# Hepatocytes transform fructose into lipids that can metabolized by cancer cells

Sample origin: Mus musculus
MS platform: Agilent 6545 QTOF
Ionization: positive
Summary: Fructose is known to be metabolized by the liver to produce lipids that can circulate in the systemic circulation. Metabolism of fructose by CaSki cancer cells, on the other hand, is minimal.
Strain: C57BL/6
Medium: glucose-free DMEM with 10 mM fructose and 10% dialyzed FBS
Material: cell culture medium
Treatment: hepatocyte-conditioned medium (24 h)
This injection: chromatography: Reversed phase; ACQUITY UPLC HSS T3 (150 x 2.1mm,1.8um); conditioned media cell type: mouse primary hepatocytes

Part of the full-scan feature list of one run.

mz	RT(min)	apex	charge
331.2	1.73	2.2e3	-
309.2	1.73	1.8e3	-
198.2	1.74	8.6e2	-
226.2	1.75	3.3e3	1
266.2	1.76	1.2e3	-
225.1	1.76	6.4e2	-
384.3	1.80	2.0e3	1
583.4	1.80	1.6e3	1
583.9	1.80	1.4e3	-
184.2	1.80	7.5e2	-
451.2	1.81	5.9e2	-
367.3	1.82	1.6e3	-
171.1	1.82	9.4e2	-
315.3	1.83	8.2e2	-
212.2	1.83	7.8e2	-
278.2	1.83	1.4e3	1
228.2	1.88	1.4e3	-
368.3	1.89	7.1e2	-
211.2	1.89	7.0e2	-
713.4	1.89	6.8e2	-
200.2	1.90	7.3e2	-
425.3	1.91	6.0e2	-
442.3	1.92	2.5e3	1
460.3	1.92	4.6e3	-
250.1	1.93	7.4e2	-
446.2	1.94	1.6e3	-
425.1	1.95	1.5e4	1
159.1	1.95	8.0e2	-
246.2	1.95	6.3e2	-
431.2	1.96	2.8e4	1
387.2	1.97	1.0e6	1
404.2	1.97	1.7e5	1
474.3	1.97	1.3e5	1
267.1	1.97	1.1e5	1
790.4	1.97	2.4e4	1
409.2	1.97	2.1e4	1
488.3	1.97	1.8e4	1
281.1	1.97	1.5e4	1
369.2	1.97	1.2e4	1
795.3	1.97	3.6e3	1
811.3	1.97	1.7e3	1
460.3	1.97	5.7e3	1
249.1	1.97	4.3e3	-
263.1	1.97	2.2e3	1
265.1	1.97	2.0e3	-
503.3	1.97	1.6e3	1
193.1	1.97	7.6e2	-
505.3	1.97	6.1e2	-
518.3	1.98	7.1e2	-
203.1	1.99	7.6e2	-
185.1	1.99	6.5e2	-
445.2	2.01	6.0e2	-
426.3	2.05	1.0e3	1
491.3	2.05	6.0e2	-
500.4	2.07	1.8e3	1
513.3	2.08	6.2e2	-
832.5	2.09	6.6e2	1
748.8	2.12	1.3e3	-
1122.7	2.12	8.0e2	-
788.5	2.12	8.3e2	1
274.3	2.14	1.3e3	-
744.5	2.14	7.7e2	-
1100.8	2.21	8.2e2	-
172.2	2.22	1.6e3	-
656.4	2.23	8.5e2	-
700.4	2.23	7.6e2	-
244.3	2.24	1.5e3	-
558.4	2.24	1.3e3	-
484.3	2.24	9.5e2	-
550.9	2.26	1.9e3	-
343.3	2.28	1.9e4	1
748.8	2.28	1.2e3	-
240.2	2.29	8.6e3	1
177.0	2.35	8.8e3	-
498.8	2.35	8.5e2	-
272.3	2.36	9.2e2	-
226.3	2.38	2.4e3	-
267.1	2.39	1.7e3	-
409.2	2.39	8.6e2	-
320.3	2.43	2.8e3	-
528.9	2.43	9.0e2	-
488.3	2.44	1.9e3	1
388.2	2.45	1.1e3	-
616.5	2.45	9.9e2	-
237.1	2.46	1.8e3	1
321.3	2.46	7.0e2	-
313.2	2.46	6.6e2	-
924.8	2.46	9.9e2	-
474.3	2.47	2.4e3	1
379.2	2.47	7.3e2	-
387.2	2.48	4.2e3	-
748.8	2.48	1.3e3	-
469.4	2.48	1.1e3	-
369.2	2.48	6.7e2	-
199.0	2.49	4.5e3	-
455.4	2.50	2.0e3	1
441.4	2.50	1.1e3	-
456.3	2.51	8.5e2	-
487.4	2.59	1.4e3	1
304.3	2.60	1.1e3	-
